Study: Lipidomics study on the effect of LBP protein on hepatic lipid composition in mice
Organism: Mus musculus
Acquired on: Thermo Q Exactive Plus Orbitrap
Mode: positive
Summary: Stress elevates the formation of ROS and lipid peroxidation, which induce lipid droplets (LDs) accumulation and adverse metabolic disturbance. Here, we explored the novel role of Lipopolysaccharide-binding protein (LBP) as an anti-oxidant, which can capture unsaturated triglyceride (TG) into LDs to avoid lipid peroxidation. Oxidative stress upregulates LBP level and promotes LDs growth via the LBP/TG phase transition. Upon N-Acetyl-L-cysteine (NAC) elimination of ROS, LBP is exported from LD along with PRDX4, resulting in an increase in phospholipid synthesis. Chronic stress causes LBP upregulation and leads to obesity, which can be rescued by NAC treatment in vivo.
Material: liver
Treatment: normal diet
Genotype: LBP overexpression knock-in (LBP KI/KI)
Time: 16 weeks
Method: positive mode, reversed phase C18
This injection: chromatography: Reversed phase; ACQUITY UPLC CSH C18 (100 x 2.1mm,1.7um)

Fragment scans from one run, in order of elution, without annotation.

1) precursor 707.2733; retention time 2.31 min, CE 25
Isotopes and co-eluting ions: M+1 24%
104.108,"5"
168.027,"4"
184.075,"5"
227.270,"10"
250.964,"4"
259.883,"3"
320.967,"16"
338.981,"4"
348.962,"9"
395.003,"7"
499.212,"7"
527.208,"55"
660.809,"3"
661.268,"100"

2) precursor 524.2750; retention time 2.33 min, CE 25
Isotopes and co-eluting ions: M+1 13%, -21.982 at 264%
86.097,"4"
104.108,"31"
105.111,"6"
167.980,"19"
184.074,"42"
185.077,"17"
186.079,"11"
230.010,"3"
324.972,"3"
339.290,"3"
463.221,"100"
481.232,"7"
506.356,"7"
524.274,"79"

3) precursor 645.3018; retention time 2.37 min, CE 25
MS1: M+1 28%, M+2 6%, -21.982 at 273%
204.172,"1"
286.991,"38"
305.003,"1"
465.158,"2"
465.237,"100"
477.497,"1"
481.264,"1"
645.301,"39"

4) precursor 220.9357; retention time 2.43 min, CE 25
90.978,"100"
95.087,"2"
121.102,"2"
125.868,"2"
144.885,"2"
147.118,"2"
161.133,"3"
168.993,"3"
175.113,"4"
179.903,"2"
196.986,"3"
198.057,"2"
203.108,"3"
203.181,"2"

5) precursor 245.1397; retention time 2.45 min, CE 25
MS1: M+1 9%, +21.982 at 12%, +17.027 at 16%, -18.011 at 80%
83.086,"19"
97.102,"34"
107.087,"15"
109.102,"10"
113.965,"12"
121.102,"15"
125.097,"71"
135.081,"10"
143.071,"13"
147.118,"13"
161.133,"18"
189.113,"94"
227.129,"20"
245.138,"100"

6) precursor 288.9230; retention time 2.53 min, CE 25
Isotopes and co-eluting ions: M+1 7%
90.977,"100"
220.935,"50"

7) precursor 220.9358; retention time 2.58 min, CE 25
81.071,"3"
90.978,"100"
93.071,"2"
110.925,"2"
111.046,"3"
133.103,"3"
168.993,"3"
175.113,"3"
179.904,"3"
190.899,"2"
197.188,"2"
203.108,"4"
203.144,"3"
203.180,"2"

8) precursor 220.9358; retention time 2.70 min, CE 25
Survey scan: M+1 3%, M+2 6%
90.978,"100"
93.071,"2"
97.009,"2"
107.086,"2"
119.086,"3"
121.102,"2"
123.081,"2"
147.118,"2"
161.097,"2"
175.112,"3"
179.904,"4"
203.108,"3"
203.144,"2"
203.181,"2"

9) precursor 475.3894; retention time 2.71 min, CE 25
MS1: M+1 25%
194.116,"100"
372.746,"1"
440.353,"1"

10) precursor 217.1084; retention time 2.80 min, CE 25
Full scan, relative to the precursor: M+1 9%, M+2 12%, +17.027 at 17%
80.949,"17"
90.978,"4"
97.066,"5"
111.045,"18"
125.060,"7"
129.055,"9"
143.071,"31"
153.092,"5"
155.071,"33"
161.082,"7"
161.132,"4"
173.082,"37"
199.096,"8"
217.106,"100"

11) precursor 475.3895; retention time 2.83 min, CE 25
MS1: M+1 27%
194.116,"100"

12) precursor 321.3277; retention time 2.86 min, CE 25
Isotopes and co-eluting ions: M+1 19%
92.027,"1"
95.086,"1"
104.016,"1"
109.102,"1"
110.917,"1"
164.922,"2"
303.235,"1"
321.327,"100"
